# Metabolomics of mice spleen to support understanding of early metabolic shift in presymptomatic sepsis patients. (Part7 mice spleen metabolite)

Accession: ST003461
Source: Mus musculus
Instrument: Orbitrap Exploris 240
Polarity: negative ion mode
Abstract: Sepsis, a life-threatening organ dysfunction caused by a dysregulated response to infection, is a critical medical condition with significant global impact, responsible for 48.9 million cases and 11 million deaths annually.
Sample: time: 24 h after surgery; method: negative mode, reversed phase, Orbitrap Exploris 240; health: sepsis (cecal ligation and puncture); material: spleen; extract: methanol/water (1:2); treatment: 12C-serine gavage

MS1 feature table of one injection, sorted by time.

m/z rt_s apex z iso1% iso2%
383.047 387 1.8e5 - - -
393.076 387 1.8e5 - - -
788.935 387 1.7e5 2 89 -
418.016 387 1.5e5 - - -
361.138 387 1.4e5 - - -
761.385 387 9.5e4 - - -
430.041 387 9.3e4 - - -
420.012 387 9.2e4 - - -
300.136 387 9.0e4 - - -
716.325 387 5.9e4 - - -
385.044 387 5.7e4 - - -
550.252 387 5.4e4 - - -
461.063 387 5.1e4 - - -
332.125 388 2.8e5 - - -
314.209 388 2.8e5 - - -
470.262 388 2.7e5 1 25 -
330.204 388 2.5e5 - - -
213.964 388 1.5e5 - - -
428.202 388 1.3e5 1 18 -
588.291 388 8.9e4 - - -
419.242 388 7.7e4 - - -
598.321 388 7.4e4 - - -
334.177 388 7.3e4 - - -
427.220 388 1.0e5 - - -
476.169 388 6.1e4 - - -
357.164 388 5.8e4 - - -
388.094 389 4.2e5 1 18 -
378.065 389 3.2e5 - - -
446.158 389 2.7e5 - - -
368.036 389 1.4e5 - - -
348.158 389 9.3e4 - - -
370.033 389 7.6e4 - - -
430.210 389 5.3e4 - - -
396.022 390 3.5e5 - - -
385.993 390 1.3e5 - - -
398.019 390 1.3e5 - - -
387.990 390 8.4e4 - - -
395.161 390 6.0e4 - - -
375.121 390 2.9e5 - - -
371.266 390 1.9e5 - - -
419.197 390 1.8e5 - - -
271.166 390 9.2e4 - - -
427.256 390 8.1e4 - - -
361.053 390 7.6e4 - - -
456.295 390 5.4e4 - - -
318.110 391 4.1e5 1 14 -
499.239 391 3.3e5 1 18 -
307.130 391 2.4e5 - - -
385.246 391 2.2e5 - - -
399.273 391 2.1e5 - - -
421.223 391 1.9e5 - - -
300.099 391 7.6e4 - - -
448.241 391 7.3e4 - - -
423.220 391 5.7e4 - - -
392.219 391 5.7e4 - - -
393.098 391 5.5e4 - - -
626.205 392 4.3e5 - - -
449.205 392 3.8e5 1 27 -
230.997 392 3.7e5 - - -
363.065 392 3.3e5 - - -
331.128 392 2.6e5 - - -
353.036 392 2.2e5 - - -
300.193 392 2.1e5 - - -
580.200 392 1.9e5 - - -
406.067 392 1.6e5 - - -
365.065 392 1.5e5 - - -
431.053 392 1.3e5 - - -
362.057 392 1.3e5 - - -
421.040 392 1.3e5 - - -
404.069 392 1.2e5 - - -
399.115 392 1.1e5 - - -
392.068 392 1.0e5 - - -
379.109 392 9.3e4 - - -
508.996 392 9.3e4 - - -
396.039 392 8.9e4 - - -
411.011 392 8.6e4 - - -
476.050 392 8.3e4 - - -
367.060 392 6.5e4 - - -
352.028 392 6.2e4 - - -
355.033 392 5.5e4 - - -
412.019 392 5.4e4 - - -
440.035 392 2.5e5 - - -
430.006 392 1.3e5 - - -
916.461 392 1.1e5 3 148 -
878.119 392 1.0e5 3 122 -
409.105 392 8.2e4 - - -
528.230 392 5.2e4 - - -
443.252 392 5.1e4 - - -
760.426 393 8.5e4 1 58 -
531.192 393 5.6e4 - - -
343.199 394 1.7e5 1 19 -
444.197 394 3.5e5 - - -
447.074 394 1.9e5 - - -
437.045 394 1.3e5 - - -
416.144 394 1.2e5 - - -
402.076 394 7.9e4 - - -
334.178 394 7.5e4 - - -
472.058 395 2.1e5 - - -
316.188 395 1.8e5 - - -
403.199 395 1.7e5 1 18 -
462.029 395 1.4e5 - - -
427.060 395 1.3e5 - - -
395.123 395 1.3e5 - - -
441.129 395 1.1e5 - - -
258.146 395 8.5e4 - - -
538.245 395 7.2e4 - - -
586.268 396 4.4e5 - - -
368.036 396 4.2e5 1 26 63
576.239 396 3.8e5 - - -
187.007 396 3.4e5 - - -
357.164 396 2.3e5 - - -
343.096 396 2.3e5 - - -
311.159 396 2.1e5 - - -
386.099 396 1.2e5 - - -
401.071 396 1.2e5 - - -
342.088 396 1.2e5 - - -
345.097 396 1.1e5 - - -
359.141 396 9.6e4 - - -
375.171 396 9.0e4 - - -
411.084 396 8.9e4 - - -
379.146 396 8.5e4 - - -
489.027 396 8.1e4 - - -
376.070 396 7.1e4 - - -
332.060 396 6.1e4 - - -
414.187 396 5.6e4 - - -
300.193 396 4.7e5 1 13 -
407.215 396 3.9e5 1 18 -
286.177 396 3.4e5 1 17 -
344.219 396 3.3e5 - - -
413.204 396 2.3e5 - - -
333.068 396 1.5e5 - - -
645.811 396 1.2e5 - - -
456.081 396 9.3e4 - - -
272.162 396 8.7e4 - - -
456.294 396 7.7e4 - - -
344.183 396 6.1e4 - - -
366.146 397 2.2e5 1 20 -
530.188 397 9.1e4 - - -
517.195 397 6.7e4 - - -
360.214 397 6.5e4 - - -
428.202 397 6.5e4 - - -
314.209 397 5.4e4 - - -
479.190 397 5.1e4 - - -
519.208 398 1.3e5 - - -
441.191 398 6.1e4 - - -
348.193 398 5.3e4 - - -
259.130 398 2.7e5 1 13 -
373.123 398 1.3e5 - - -
192.067 398 9.4e4 - - -
390.204 399 2.8e5 1 20 -
326.209 399 2.8e5 1 18 -
334.123 399 2.1e5 1 17 -
440.202 399 8.1e4 - - -
364.201 400 3.4e5 - - -
428.288 400 2.8e5 - - -
391.220 400 1.9e5 1 19 -
292.130 400 1.7e5 - - -
316.188 400 1.2e5 - - -
279.084 400 8.7e4 - - -
494.223 400 8.0e4 - - -
428.149 400 7.3e4 - - -
159.066 400 7.0e4 - - -
360.196 400 6.6e4 - - -
260.104 400 6.4e4 - - -
427.141 400 6.1e4 - - -
598.271 400 5.4e4 - - -
464.199 400 5.3e4 - - -
572.403 400 2.0e5 - - -
241.119 400 2.0e5 - - -
373.188 400 1.4e5 1 17 -
955.136 400 1.1e5 - - -
955.472 400 7.7e4 - - -
456.295 400 6.9e4 - - -
508.314 400 5.0e4 - - -
355.112 400 5.0e4 - - -
378.065 401 4.0e5 - - -
357.165 401 9.1e4 - - -
916.460 401 5.6e4 3 150 -
515.234 401 5.5e4 - - -
364.188 402 2.3e5 1 22 -
368.036 402 1.4e5 - - -
440.035 402 3.2e5 1 18 -
430.006 402 1.9e5 - - -
409.106 402 9.2e4 - - -
330.204 402 8.9e4 - - -
432.003 402 5.8e4 - - -
957.480 402 5.4e4 - - -
132.868 403 2.1e5 - - -
427.256 404 7.2e4 - - -
316.167 404 2.4e5 - - -
128.878 404 1.8e5 - - -
405.251 404 1.7e5 1 27 -
121.029 404 1.3e5 - - -
138.907 404 1.2e5 - - -
92.920 404 9.0e4 - - -
243.135 405 2.1e5 - - -
492.197 405 1.1e5 - - -
334.177 405 9.6e4 - - -
452.238 405 9.3e4 - - -
300.136 405 7.5e4 - - -
